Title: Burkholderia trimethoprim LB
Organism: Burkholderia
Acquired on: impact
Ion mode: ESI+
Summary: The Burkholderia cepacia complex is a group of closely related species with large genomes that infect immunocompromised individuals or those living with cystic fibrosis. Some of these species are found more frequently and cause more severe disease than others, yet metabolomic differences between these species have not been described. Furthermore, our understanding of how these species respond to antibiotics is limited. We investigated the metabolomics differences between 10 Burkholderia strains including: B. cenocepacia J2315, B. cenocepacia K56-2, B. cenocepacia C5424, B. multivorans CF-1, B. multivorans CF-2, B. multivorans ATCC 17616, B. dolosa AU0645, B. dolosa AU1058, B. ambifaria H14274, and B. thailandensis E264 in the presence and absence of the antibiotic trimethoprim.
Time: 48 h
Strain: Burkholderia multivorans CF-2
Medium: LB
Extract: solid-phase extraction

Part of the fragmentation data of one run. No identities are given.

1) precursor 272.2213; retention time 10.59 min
strong (>30%): 226.2522
medium (5-30%): 227.2554
weak (<5%): 72.0801 118.0853

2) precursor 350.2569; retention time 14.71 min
strong (>30%): 112.0279 131.0015 295.1945 313.2056 350.2569
medium (5-30%): 121.0339 149.0124 223.0484 313.2727 331.2152

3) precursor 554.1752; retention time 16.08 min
strong (>30%): 73.0465 207.0313 223.0630 266.9982 281.0504 355.0696 371.1003 372.1020
medium (5-30%): 112.0274 149.0438 224.0652 225.0430 267.9964 282.0506 283.0468 285.0099 297.0829 299.0618 300.0646 356.0726 373.0997 378.2872

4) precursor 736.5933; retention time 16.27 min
strong (>30%): 378.2886 381.2968
medium (5-30%): 378.7903 382.3002 557.4418 557.9428
weak (<5%): 245.1582 379.2924 558.4442

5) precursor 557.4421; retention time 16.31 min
strong (>30%): 112.0279 245.1581 378.2878 378.7904 557.4413
medium (5-30%): 85.1011 131.0015 223.0485 254.1638 323.2260 341.2358 341.3042 359.2474 379.2919 415.2718 416.2761
weak (<5%): 71.0857 95.0853

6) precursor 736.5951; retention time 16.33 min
strong (>30%): 378.2888 381.2969
medium (5-30%): 378.7905 382.3007 557.4417 557.9434 558.4445
weak (<5%): 245.1586 379.2914

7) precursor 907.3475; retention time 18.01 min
strong (>30%): 907.3483
weak (<5%): 119.0851

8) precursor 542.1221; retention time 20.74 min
strong (>30%): 542.1229
medium (5-30%): 151.0430 283.0495 285.0481 301.0600

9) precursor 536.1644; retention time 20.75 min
strong (>30%): 73.0468 147.0656 149.0449 281.0515 299.0623
medium (5-30%): 148.0668 207.0324 221.0846 223.0633 225.0436 239.0950 265.0202 282.0525 283.0494 300.0632 301.0602 326.9663 341.0193 344.9775 415.0383 503.1078 504.1094 519.1398 520.1418 536.1663
weak (<5%): 327.9679 505.1078

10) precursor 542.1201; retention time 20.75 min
strong (>30%): 542.1215
medium (5-30%): 149.0620 283.0504 284.0504 285.0487 301.0630 302.0608 507.1070

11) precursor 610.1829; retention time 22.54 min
strong (>30%): 73.0468 147.0657 149.0451 221.0852 266.9998 281.0520 285.0111 299.0624 355.0712 356.0715 610.1860
medium (5-30%): 74.0486 148.0665 207.0330 222.0863 223.0827 239.0958 268.0001 268.9973 282.0534 286.0104 300.0632 326.9681 344.9789 357.0690 400.9862 401.9875 418.9962
